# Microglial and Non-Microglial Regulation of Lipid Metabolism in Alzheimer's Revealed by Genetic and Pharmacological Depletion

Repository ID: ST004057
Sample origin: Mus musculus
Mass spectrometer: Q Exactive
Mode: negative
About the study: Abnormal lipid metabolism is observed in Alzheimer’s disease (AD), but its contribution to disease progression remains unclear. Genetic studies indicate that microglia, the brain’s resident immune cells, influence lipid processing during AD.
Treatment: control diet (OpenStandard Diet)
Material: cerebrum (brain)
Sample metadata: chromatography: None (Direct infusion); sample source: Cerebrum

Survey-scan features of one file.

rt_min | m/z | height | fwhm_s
2.28 | 717.938 | 1.5e5 | 5
2.28 | 667.942 | 1.5e5 | 5
2.28 | 825.929 | 1.4e5 | 5
2.28 | 973.781 | 1.4e5 | 5
2.28 | 875.926 | 1.2e5 | 5
2.28 | 748.520 | 1.1e5 | 6
2.28 | 734.939 | 1.0e5 | 6
2.28 | 780.516 | 1.0e5 | 4
2.28 | 775.545 | 1.0e5 | 10
2.28 | 832.547 | 9.6e4 | 6
2.28 | 709.438 | 8.6e4 | 6
2.28 | 958.917 | 8.3e4 | 6
2.28 | 879.498 | 8.1e4 | 5
2.28 | 900.923 | 7.3e4 | 5
2.29 | 890.635 | 1.6e5 | 10
2.30 | 748.484 | 7.9e4 | 2
2.36 | 659.383 | 1.3e5 | 4
2.36 | 800.930 | 9.0e4 | 4
2.36 | 786.390 | 8.3e4 | 4
2.36 | 695.476 | 7.8e4 | 4
2.36 | 866.502 | 7.8e4 | 4
2.36 | 812.533 | 7.4e4 | 4
2.36 | 858.925 | 7.3e4 | 9
2.43 | 916.849 | 7.5e4 | 2
2.43 | 885.546 | 3.9e6 | 2
2.43 | 883.531 | 8.8e5 | 2
2.43 | 857.515 | 8.6e5 | 2
2.43 | 619.414 | 7.8e5 | 2
2.43 | 779.515 | 5.9e5 | 2
2.43 | 694.472 | 4.4e5 | 2
2.43 | 787.530 | 4.4e5 | 2
2.43 | 811.530 | 3.7e5 | 2
2.43 | 659.945 | 3.3e5 | 2
2.43 | 609.947 | 3.3e5 | 3
2.43 | 708.435 | 3.3e5 | 2
2.43 | 747.515 | 3.2e5 | 2
2.43 | 744.480 | 2.8e5 | 2
2.43 | 832.511 | 2.6e5 | 2
2.43 | 837.535 | 2.4e5 | 3
2.43 | 576.952 | 2.3e5 | 2
2.43 | 684.942 | 2.3e5 | 2
2.43 | 848.541 | 2.2e5 | 2
2.43 | 642.943 | 2.2e5 | 3
2.43 | 709.941 | 2.1e5 | 2
2.43 | 592.404 | 2.1e5 | 2
2.43 | 790.549 | 2.1e5 | 2
2.43 | 890.635 | 2.0e5 | 2
2.43 | 792.934 | 2.0e5 | 2
2.43 | 624.952 | 1.9e5 | 3
2.43 | 578.273 | 1.9e5 | 2
2.43 | 725.935 | 1.8e5 | 2
2.43 | 748.475 | 1.7e5 | 3
2.43 | 767.935 | 1.7e5 | 2
2.43 | 673.392 | 1.7e5 | 2
2.43 | 735.476 | 1.7e5 | 2
2.43 | 601.950 | 1.6e5 | 3
2.43 | 551.954 | 1.6e5 | 2
2.43 | 842.930 | 1.5e5 | 2
2.43 | 761.514 | 1.5e5 | 2
2.43 | 904.616 | 1.5e5 | 2
2.43 | 973.781 | 1.5e5 | 2
2.43 | 865.500 | 1.5e5 | 2
2.43 | 909.547 | 1.4e5 | 6
2.43 | 676.946 | 1.4e5 | 3
2.43 | 681.441 | 1.4e5 | 2
2.43 | 567.948 | 1.4e5 | 2
2.43 | 863.563 | 1.3e5 | 2
2.43 | 724.483 | 1.3e5 | 2
2.43 | 737.994 | 1.3e5 | 2
2.43 | 925.922 | 1.2e5 | 2
2.43 | 775.932 | 1.2e5 | 3
2.43 | 972.832 | 1.2e5 | 3
2.43 | 651.947 | 1.2e5 | 3
2.43 | 809.935 | 1.1e5 | 2
2.43 | 747.476 | 1.1e5 | 2
2.43 | 674.483 | 1.1e5 | 2
2.43 | 908.921 | 1.1e5 | 2
2.43 | 760.946 | 1.1e5 | 2
2.43 | 709.369 | 1.1e5 | 3
2.43 | 674.948 | 1.1e5 | 2
2.43 | 761.993 | 1.1e5 | 2
2.43 | 772.985 | 1.1e5 | 2
2.43 | 749.993 | 1.0e5 | 3
2.43 | 942.923 | 1.0e5 | 2
2.43 | 867.929 | 1.0e5 | 5
2.43 | 739.001 | 1.0e5 | 2
2.43 | 784.936 | 1.0e5 | 2
2.43 | 832.547 | 1.0e5 | 2
2.43 | 693.443 | 9.7e4 | 2
2.43 | 723.495 | 9.5e4 | 3
2.43 | 840.562 | 9.5e4 | 2
2.43 | 726.499 | 9.3e4 | 2
2.43 | 797.531 | 9.1e4 | 2
2.43 | 814.559 | 9.0e4 | 3
2.43 | 876.933 | 8.9e4 | 3
2.43 | 769.500 | 8.8e4 | 2
2.43 | 850.927 | 8.7e4 | 3
2.43 | 760.484 | 8.6e4 | 3
2.43 | 700.936 | 8.5e4 | 3
2.43 | 702.513 | 8.3e4 | 2
2.43 | 650.401 | 8.1e4 | 3
2.43 | 608.283 | 8.0e4 | 3
2.43 | 975.919 | 8.0e4 | 3
2.43 | 663.422 | 7.9e4 | 2
2.43 | 610.449 | 7.8e4 | 3
2.43 | 809.515 | 7.7e4 | 2
2.43 | 575.955 | 7.7e4 | 3
2.43 | 723.978 | 7.7e4 | 3
2.43 | 910.936 | 7.6e4 | 2
2.43 | 772.526 | 7.5e4 | 2
2.52 | 750.933 | 8.7e4 | 6
2.54 | 574.955 | 1.4e5 | 8
2.54 | 888.556 | 1.2e5 | 7
2.54 | 759.938 | 1.2e5 | 7
2.54 | 749.492 | 1.2e5 | 6
2.54 | 751.001 | 8.7e4 | 7
2.54 | 625.941 | 8.2e4 | 15
2.54 | 806.545 | 7.7e4 | 6
2.54 | 771.392 | 7.4e4 | 6
2.54 | 812.539 | 7.3e4 | 9
2.54 | 701.943 | 7.3e4 | 6
2.67 | 790.534 | 4.3e5 | 3
2.67 | 766.537 | 3.3e5 | 4
2.67 | 774.542 | 2.5e5 | 3
2.67 | 878.600 | 2.2e5 | 3
2.67 | 906.632 | 1.7e5 | 3
2.67 | 750.542 | 1.6e5 | 3
2.67 | 746.510 | 1.6e5 | 3
2.67 | 762.506 | 1.6e5 | 3
2.67 | 726.541 | 1.3e5 | 3
2.67 | 734.939 | 1.3e5 | 7
2.67 | 737.994 | 1.3e5 | 3
2.67 | 891.640 | 1.2e5 | 3
2.67 | 748.985 | 1.1e5 | 4
2.67 | 747.477 | 9.4e4 | 4
2.67 | 725.489 | 9.3e4 | 8
2.67 | 773.530 | 9.3e4 | 4
2.67 | 728.558 | 8.4e4 | 4
2.67 | 812.541 | 8.3e4 | 3
2.67 | 739.506 | 8.0e4 | 2
2.67 | 772.526 | 7.9e4 | 4
2.67 | 744.552 | 7.5e4 | 3
2.77 | 660.446 | 7.8e4 | 4
2.78 | 617.944 | 1.2e5 | 5
2.78 | 825.929 | 1.1e5 | 5
2.79 | 692.940 | 2.2e5 | 4
2.79 | 578.273 | 1.8e5 | 4
2.79 | 892.927 | 1.4e5 | 4
2.79 | 925.923 | 9.8e4 | 4
2.79 | 958.917 | 8.3e4 | 4
2.79 | 867.929 | 8.0e4 | 5
2.79 | 608.283 | 7.3e4 | 4
2.81 | 738.499 | 1.0e5 | 4
2.81 | 748.985 | 8.7e4 | 4
2.81 | 735.978 | 8.5e4 | 13
2.82 | 724.483 | 9.3e4 | 19
2.86 | 629.373 | 2.2e5 | 7
2.86 | 982.840 | 1.4e5 | 7
2.86 | 827.455 | 1.2e5 | 3
2.86 | 659.383 | 1.2e5 | 6
2.86 | 643.381 | 1.0e5 | 3
2.86 | 814.558 | 9.0e4 | 4
2.86 | 650.401 | 8.5e4 | 3
2.86 | 688.390 | 8.3e4 | 6
2.86 | 887.475 | 8.2e4 | 3
2.86 | 780.517 | 8.2e4 | 3
2.86 | 825.546 | 8.0e4 | 3
2.87 | 748.473 | 2.9e5 | 3
2.87 | 708.435 | 2.2e5 | 3
2.87 | 673.392 | 1.7e5 | 3
2.87 | 857.465 | 1.6e5 | 6
2.87 | 833.515 | 1.4e5 | 7
2.87 | 878.495 | 1.4e5 | 3
2.87 | 973.781 | 1.4e5 | 3
2.87 | 859.521 | 1.1e5 | 6
2.87 | 784.936 | 1.0e5 | 5
2.87 | 808.511 | 1.0e5 | 6
2.87 | 585.432 | 1.0e5 | 6
2.87 | 976.927 | 9.0e4 | 13
2.87 | 709.369 | 8.9e4 | 3
2.87 | 812.539 | 8.6e4 | 5
2.87 | 866.502 | 8.5e4 | 3
3.03 | 905.619 | 9.0e4 | 2
3.03 | 812.542 | 8.6e4 | 4
3.03 | 817.577 | 7.4e4 | 13
3.18 | 749.493 | 1.2e5 | 10
3.18 | 862.605 | 8.9e4 | 7
3.22 | 750.498 | 1.6e5 | 5
3.22 | 800.930 | 8.7e4 | 9
3.22 | 858.924 | 8.0e4 | 4
3.22 | 727.001 | 7.8e4 | 9
3.35 | 878.600 | 2.0e5 | 5
3.35 | 863.563 | 1.4e5 | 3
3.35 | 750.542 | 1.1e5 | 5
3.35 | 727.507 | 8.4e4 | 6
3.35 | 760.985 | 8.4e4 | 4
3.35 | 812.541 | 7.7e4 | 6
3.35 | 806.545 | 7.6e4 | 8
3.36 | 825.929 | 1.2e5 | 8
3.36 | 737.994 | 1.2e5 | 4
